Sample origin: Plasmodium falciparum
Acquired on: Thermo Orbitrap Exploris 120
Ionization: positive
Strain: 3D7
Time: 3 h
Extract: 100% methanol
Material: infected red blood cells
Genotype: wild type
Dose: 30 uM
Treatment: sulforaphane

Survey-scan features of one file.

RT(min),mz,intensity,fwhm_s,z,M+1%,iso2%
6.12,619.479,6.0e5,11,-,-,-
6.12,829.680,3.2e5,17,-,-,-
6.13,195.123,1.3e6,11,-,-,-
6.13,239.149,1.2e6,12,-,-,-
6.13,230.248,9.3e5,6,-,-,-
6.13,719.570,9.3e5,7,-,-,-
6.13,216.232,5.1e5,8,-,-,-
6.15,724.788,1.6e6,6,-,-,-
6.15,435.333,1.5e6,7,-,-,-
6.15,508.376,1.4e6,8,-,-,-
6.15,491.299,1.3e6,5,-,-,-
6.15,667.323,1.3e6,5,-,-,-
6.15,662.918,1.1e6,7,-,-,-
6.15,656.192,1.0e6,5,-,-,-
6.15,424.342,9.9e5,6,-,-,-
6.15,665.974,8.7e5,6,-,-,-
6.16,705.335,2.6e6,3,-,-,-
6.16,676.127,2.2e6,5,-,-,-
6.16,656.414,1.7e6,7,-,-,-
6.16,700.440,1.7e6,5,-,-,-
6.16,343.296,1.6e6,6,-,-,-
6.16,695.548,1.6e6,5,-,-,-
6.16,689.335,1.3e6,4,-,-,-
6.16,658.415,1.3e6,7,-,-,-
6.16,494.360,1.1e6,6,-,-,-
6.16,654.114,1.1e6,6,-,-,-
6.16,369.238,1.1e6,5,-,-,-
6.16,749.248,1.1e6,5,-,-,-
6.16,665.866,1.1e6,10,-,-,-
6.16,113.336,1.0e6,5,-,-,-
6.16,744.468,9.9e5,5,-,-,-
6.16,680.763,9.2e5,6,-,-,-
6.16,582.495,8.0e5,11,-,-,-
6.16,690.769,7.5e5,6,-,-,-
6.16,685.432,6.6e5,6,-,-,-
6.16,658.515,6.5e5,8,-,-,-
6.16,802.125,5.2e5,9,-,-,-
6.18,510.393,2.6e6,6,1,23,-
6.18,484.386,2.4e6,6,-,-,-
6.18,203.086,2.0e6,5,-,-,-
6.18,315.134,1.7e6,4,-,-,-
6.18,77.394,1.6e6,5,-,-,-
6.18,627.598,1.4e6,4,-,-,-
6.18,239.139,1.1e6,10,-,-,-
6.18,662.818,1.0e6,8,-,-,-
6.18,671.724,9.6e5,10,-,-,-
6.18,546.283,9.4e5,4,-,-,-
6.18,226.180,8.2e5,6,-,-,-
6.18,100.112,7.9e5,15,-,-,-
6.18,667.522,7.4e5,9,-,-,-
6.18,169.879,6.6e5,4,-,-,-
6.19,825.570,2.4e6,4,-,-,-
6.19,209.165,2.4e6,5,-,-,-
6.19,469.339,2.3e6,5,-,-,-
6.19,130.086,2.0e6,5,-,-,-
6.19,501.322,1.7e6,6,2,45,-
6.19,247.167,1.6e6,4,-,-,-
6.19,680.013,1.6e6,5,-,-,-
6.19,710.555,1.6e6,5,-,-,-
6.19,228.173,1.5e6,5,-,-,-
6.19,676.027,1.4e6,4,-,-,-
6.19,695.506,1.4e6,5,-,-,-
6.19,566.930,1.3e6,5,-,-,-
6.19,597.433,1.3e6,3,-,-,-
6.19,368.425,1.2e6,5,-,-,-
6.19,664.418,1.2e6,9,-,-,-
6.19,658.718,1.2e6,7,-,-,-
6.19,452.314,1.1e6,5,-,-,-
6.19,566.428,1.1e6,6,-,-,-
6.19,356.327,1.0e6,16,-,-,-
6.19,326.378,9.0e5,5,-,-,-
6.19,340.394,5.9e5,6,-,-,-
6.19,334.174,4.8e5,5,-,-,-
6.21,302.305,2.5e6,7,-,-,-
6.21,442.266,2.3e6,3,-,-,-
6.21,227.677,2.2e6,6,-,-,-
6.21,412.797,1.8e6,4,2,54,-
6.21,203.139,1.6e6,4,-,-,-
6.21,97.040,1.5e6,3,-,-,-
6.21,246.170,1.4e6,4,-,-,-
6.21,284.331,1.3e6,9,-,-,-
6.21,503.298,1.0e6,4,-,-,-
6.21,228.123,1.0e6,4,-,-,-
6.21,415.246,8.5e5,4,-,-,-
6.21,125.071,7.8e5,3,-,-,-
6.21,312.326,7.8e5,6,-,-,-
6.21,229.155,6.9e5,10,-,-,-
6.21,242.284,5.3e5,8,-,-,-
6.22,178.144,9.4e5,9,-,-,-
6.22,717.526,8.6e5,36,-,-,-
6.22,90.634,8.0e5,4,-,-,-
6.22,263.096,6.8e5,4,-,-,-
6.22,459.271,6.7e5,4,-,-,-
6.22,812.048,6.6e5,4,-,-,-
6.24,147.076,1.2e6,7,-,-,-
6.24,208.133,9.9e5,6,-,-,-
6.24,776.608,6.3e5,18,-,-,-
6.24,773.654,4.8e5,17,-,-,-
6.24,738.507,4.5e5,49,-,-,-
6.24,113.071,4.3e5,13,-,-,-
